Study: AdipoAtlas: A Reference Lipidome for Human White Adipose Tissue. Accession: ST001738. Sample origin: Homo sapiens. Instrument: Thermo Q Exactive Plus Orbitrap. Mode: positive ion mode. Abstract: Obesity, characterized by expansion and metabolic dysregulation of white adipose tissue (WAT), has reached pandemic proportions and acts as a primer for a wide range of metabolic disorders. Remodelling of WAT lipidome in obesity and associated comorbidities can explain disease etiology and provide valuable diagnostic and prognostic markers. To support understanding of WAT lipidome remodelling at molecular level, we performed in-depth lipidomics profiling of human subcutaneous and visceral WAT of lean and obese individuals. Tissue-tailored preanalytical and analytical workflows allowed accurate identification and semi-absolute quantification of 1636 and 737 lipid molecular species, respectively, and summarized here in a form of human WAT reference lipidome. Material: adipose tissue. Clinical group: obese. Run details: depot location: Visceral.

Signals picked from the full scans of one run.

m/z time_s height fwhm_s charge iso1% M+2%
830.547 289 9.4e5 12 - - -
424.290 290 1.7e6 11 2 46 -
301.216 290 2.2e6 9 1 22 -
172.115 290 9.4e5 9 1 12 -
383.070 291 7.7e5 9 - - -
742.494 291 1.4e6 11 1 41 10
786.521 291 1.3e6 11 1 40 10
492.346 291 8.4e5 12 2 60 -
441.330 291 6.5e5 12 2 47 -
470.333 292 1.3e6 10 2 52 -
214.085 293 7.0e5 19 - - -
100.076 294 6.1e6 24 - - -
698.468 294 1.3e6 11 - - -
654.442 294 1.0e6 12 1 35 10
419.316 294 6.9e5 13 2 38 -
149.023 295 2.2e6 5 - - -
448.319 295 1.7e6 10 2 52 -
610.416 295 6.8e5 11 - - -
426.306 296 1.9e6 11 2 43 -
214.095 296 8.2e5 16 - - -
404.293 297 8.5e5 11 - - -
790.552 297 8.4e5 11 - - -
746.526 300 1.3e6 10 1 37 12
332.331 300 2.1e6 12 1 25 -
545.343 301 1.5e6 12 - - -
214.084 301 9.4e5 20 - - -
702.500 302 1.5e6 11 - - -
540.374 302 7.4e5 10 1 31 -
496.348 302 6.6e5 10 1 27 -
544.340 303 4.3e6 12 - - -
658.473 303 1.7e6 10 1 38 7
452.322 303 1.3e6 11 - - -
114.092 303 1.1e6 5 - - -
408.296 303 1.0e6 11 - - -
502.293 305 7.7e5 12 1 27 -
570.421 306 2.2e6 10 1 29 7
614.447 306 1.8e6 10 1 36 -
424.342 306 1.4e6 11 1 31 -
316.285 306 6.4e5 11 - - -
512.416 307 7.8e5 20 - - -
372.274 308 1.4e6 10 1 27 -
526.395 309 2.6e6 10 1 29 6
329.159 309 6.8e5 9 1 17 -
424.363 310 9.4e5 23 - - -
403.233 310 3.9e6 9 1 21 -
425.214 310 2.8e6 9 1 23 -
542.322 310 1.3e6 11 1 25 -
468.390 310 8.8e5 22 1 27 -
104.107 311 4.3e6 16 1 7 -
125.986 311 1.3e6 21 - - -
482.324 311 6.7e5 13 1 27 -
438.343 312 5.1e6 10 1 24 3
482.369 312 3.9e6 10 1 25 4
395.320 312 1.2e6 10 - - -
214.084 314 8.5e5 17 - - -
377.290 315 1.3e6 10 1 20 -
380.337 315 7.2e5 25 1 31 -
380.241 315 7.1e5 10 - - -
394.316 315 5.7e6 10 - - -
358.259 315 9.5e5 10 1 23 -
149.023 316 1.7e6 3 - - -
350.290 316 5.8e6 10 1 19 2
355.245 316 6.4e5 10 1 22 -
333.264 317 2.4e6 10 1 20 -
306.264 317 1.5e6 10 - - -
214.095 317 8.4e5 26 - - -
227.201 318 3.6e6 11 1 15 -
311.219 318 3.7e6 9 1 16 -
289.237 318 3.3e6 10 1 18 -
228.232 320 8.5e5 13 - - -
546.400 320 7.9e5 11 - - -
251.164 321 6.5e5 9 1 20 -
324.253 321 2.8e6 8 1 20 -
107.050 322 7.3e5 9 1 10 -
272.258 322 1.3e6 10 - - -
458.348 323 9.1e5 13 - - -
502.374 323 8.0e5 11 1 25 -
125.986 324 1.4e6 37 - - -
214.085 324 8.8e5 19 - - -
214.085 324 6.9e5 8 - - -
261.243 325 2.6e6 10 1 17 -
149.023 325 1.8e6 56 - - -
278.269 325 1.2e6 10 1 18 -
100.076 327 6.2e6 42 - - -
271.206 327 1.6e6 10 1 20 -
414.321 327 1.2e6 13 1 23 -
370.295 327 1.5e6 12 1 23 -
326.269 327 9.6e5 13 - - -
372.275 329 2.6e6 9 1 22 -
172.097 329 1.4e6 10 1 10 -
394.257 329 9.9e5 9 1 21 -
214.085 331 7.9e5 3 - - -
214.096 333 7.2e5 3 - - -
733.482 336 8.8e5 19 - - -
755.495 336 7.2e5 20 2 74 -
121.966 336 7.1e5 251 - - -
214.095 337 7.4e5 13 - - -
214.085 337 7.2e5 7 - - -
350.267 338 3.5e6 10 1 22 -
310.274 338 2.9e6 10 1 20 2
